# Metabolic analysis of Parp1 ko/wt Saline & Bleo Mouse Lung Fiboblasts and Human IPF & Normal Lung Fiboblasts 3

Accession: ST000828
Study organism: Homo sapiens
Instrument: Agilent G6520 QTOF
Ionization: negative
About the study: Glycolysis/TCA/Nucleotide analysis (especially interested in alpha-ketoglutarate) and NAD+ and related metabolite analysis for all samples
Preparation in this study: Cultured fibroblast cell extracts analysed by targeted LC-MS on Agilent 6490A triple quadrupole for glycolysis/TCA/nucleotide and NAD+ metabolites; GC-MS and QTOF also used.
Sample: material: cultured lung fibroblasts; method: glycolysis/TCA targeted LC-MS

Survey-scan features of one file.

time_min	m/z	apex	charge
11.87	469.027	1.5e4	1
11.88	444.982	6.9e3	-
11.88	715.024	3.6e3	1
11.90	305.022	3.5e4	1
11.90	608.984	4.1e3	1
11.92	387.024	2.9e4	-
11.92	551.029	9.9e3	1
11.93	141.016	2.1e5	1
11.93	223.019	2.0e4	-
11.95	59.014	4.0e4	-
11.97	715.031	3.4e3	-
12.00	217.003	3.9e3	-
12.02	633.029	6.1e3	-
12.05	388.027	3.7e3	-
12.05	427.016	3.4e3	-
12.10	345.014	6.2e3	-
12.23	410.985	3.6e3	-
12.32	207.069	6.1e3	-
12.33	175.042	1.3e4	-
12.48	217.008	3.4e3	-
12.57	135.029	7.2e3	-
12.75	165.040	9.5e3	-
12.82	451.089	4.5e4	1
12.83	450.092	1.2e4	-
12.85	245.042	3.0e4	1
12.85	327.045	3.2e3	-
12.95	195.050	8.0e3	1
13.18	308.097	4.5e3	1
13.27	226.012	1.2e4	-
13.27	228.004	9.5e3	-
13.27	191.019	8.3e3	-
13.28	208.985	1.4e4	1
13.28	129.018	1.2e4	1
13.28	115.003	7.6e3	1
13.28	57.035	5.3e3	-
13.30	142.998	2.8e4	1
13.30	145.012	3.9e3	1
13.32	226.996	8.0e4	-
13.32	228.993	2.7e4	1
13.32	173.008	2.5e4	-
13.32	99.008	2.4e4	-
13.32	190.035	4.3e3	-
13.32	85.029	3.5e3	-
13.32	87.008	3.3e3	-
13.33	175.024	1.0e5	1
13.33	112.987	1.5e4	-
13.33	111.008	6.6e3	-
13.35	181.010	4.5e3	-
13.37	151.025	3.2e4	-
13.37	210.983	5.2e3	-
13.52	324.092	7.0e3	1
13.73	176.983	3.9e3	-
13.75	719.463	3.4e3	-
13.95	695.463	4.1e3	1
13.97	146.045	7.5e3	-
14.18	671.463	4.8e3	-
14.22	673.479	5.2e3	-
14.25	191.985	3.6e3	-
14.27	236.014	5.1e3	-
14.28	154.011	2.0e4	1
14.28	211.970	7.6e3	1
14.30	331.012	1.4e4	-
14.30	88.040	6.5e3	-
14.30	214.032	4.4e3	-
14.32	309.030	1.4e4	1
14.32	114.019	3.9e3	-
14.32	464.048	3.6e3	-
14.33	132.029	2.4e5	1
14.33	287.049	5.8e4	1
14.33	115.003	1.0e4	1
14.33	442.067	7.4e3	1
14.33	346.995	3.5e3	-
14.35	167.020	1.8e4	-
14.35	189.988	1.0e4	-
14.35	486.030	6.0e3	1
14.45	345.026	7.8e3	1
14.47	323.045	9.8e3	1
14.48	301.064	2.7e4	1
14.57	337.062	2.4e4	1
14.57	645.448	1.5e4	1
14.57	359.043	1.4e4	1
14.57	129.033	3.5e3	-
14.58	146.045	4.1e5	1
14.58	315.080	5.7e4	1
14.58	128.034	4.3e4	-
14.58	228.048	4.8e3	-
14.58	331.053	4.0e3	-
14.60	168.027	3.3e4	1
14.60	528.078	4.6e3	-
14.60	102.055	4.0e3	-
14.60	353.036	3.5e3	1
14.62	206.001	5.6e3	-
14.65	204.004	1.5e4	-
14.68	647.462	7.5e3	-
14.68	225.986	6.8e3	-
14.75	619.432	5.1e3	1
14.78	160.061	8.2e3	1
14.95	142.998	4.9e3	-
14.98	242.079	1.6e4	1
15.00	218.034	7.2e3	1
15.02	168.042	3.1e4	1
15.58	445.051	1.2e4	1
15.58	197.970	8.7e3	-
15.60	281.030	9.8e3	-
15.62	140.011	9.4e4	-
15.62	303.012	1.3e4	1
15.62	78.959	1.2e4	-
15.62	288.119	7.0e3	-
15.62	318.986	6.6e3	1
15.62	320.090	6.5e3	1
15.62	217.989	5.6e3	-
15.62	444.030	4.0e3	-
15.62	203.067	3.3e3	-
15.63	274.104	3.4e3	-
15.63	387.116	3.4e3	1
15.80	418.066	4.5e3	-
15.82	419.062	1.6e4	1
15.92	437.073	1.2e4	1
15.95	436.076	3.3e3	-
15.98	645.448	4.3e3	1
16.05	247.040	3.8e3	-
16.08	647.462	3.8e3	-
16.23	386.016	4.3e3	1
16.25	328.057	4.5e4	1
16.25	657.122	7.3e3	1
16.27	635.140	2.3e4	1
16.27	272.088	2.2e4	1
16.27	128.034	4.0e3	-
16.28	306.076	5.6e5	1
16.28	805.984	1.3e5	1
16.28	673.095	7.6e3	1
16.28	785.978	6.9e3	-
16.28	143.045	5.5e3	1
16.28	896.015	3.4e3	-
16.28	695.077	3.2e3	1
16.30	344.031	2.6e4	1
16.32	651.114	1.3e4	1
16.43	401.989	5.3e3	1
16.48	248.972	8.8e3	-
16.67	247.040	4.0e3	-
16.78	174.040	1.5e4	-
16.82	161.045	3.3e3	1
16.83	129.019	4.3e3	-
16.83	187.097	3.5e3	-
16.85	147.029	1.5e4	1
16.92	613.137	1.0e4	1
16.92	135.027	5.5e3	-
16.95	71.014	5.4e3	-
16.97	133.013	1.4e5	1
16.97	115.003	2.9e4	1
16.98	608.075	4.8e3	1
17.00	629.133	3.5e3	1
17.02	586.093	4.8e4	1
17.02	624.049	4.6e3	1
17.02	257.042	4.0e3	-
17.03	300.048	3.7e3	1
17.10	229.011	4.1e4	1
17.10	171.005	1.0e4	-
17.13	96.969	9.4e3	-
17.17	265.042	1.7e4	-
17.17	138.979	4.1e3	-
17.18	489.039	4.8e3	1
17.20	289.032	2.2e4	1
17.20	357.087	7.8e3	1
17.25	316.980	4.8e3	-
17.25	549.061	3.8e3	1
17.27	259.021	1.3e5	1
17.27	356.990	1.1e4	1
17.27	332.954	5.9e3	1
17.27	541.032	4.0e3	-
17.27	199.000	3.8e3	-
17.27	394.944	3.5e3	-
17.28	606.072	7.0e4	1
17.28	519.050	1.3e4	1
17.28	628.054	6.1e3	1
17.28	557.005	5.1e3	-
17.28	784.147	4.8e3	1
17.30	146.045	5.9e3	-
17.32	644.029	8.6e3	1
17.33	302.531	5.6e3	-
17.35	582.071	3.5e3	1
17.37	322.043	2.7e4	-
17.40	565.046	7.5e4	1
17.40	587.028	7.7e3	1
17.42	425.078	1.2e4	1
17.42	603.001	1.0e4	-
17.48	404.014	6.8e3	-
17.50	419.987	9.6e3	-
17.50	368.036	4.8e3	1
17.50	421.984	4.2e3	-
17.52	346.055	2.2e5	1
17.52	693.116	1.9e4	1
17.52	731.071	7.0e3	1
17.52	715.098	4.3e3	1
17.53	384.010	6.5e3	1
17.55	121.029	3.4e3	-
17.57	670.089	9.3e3	1
17.57	708.044	3.8e3	1
17.58	275.087	1.1e4	1
17.60	323.027	8.0e4	1
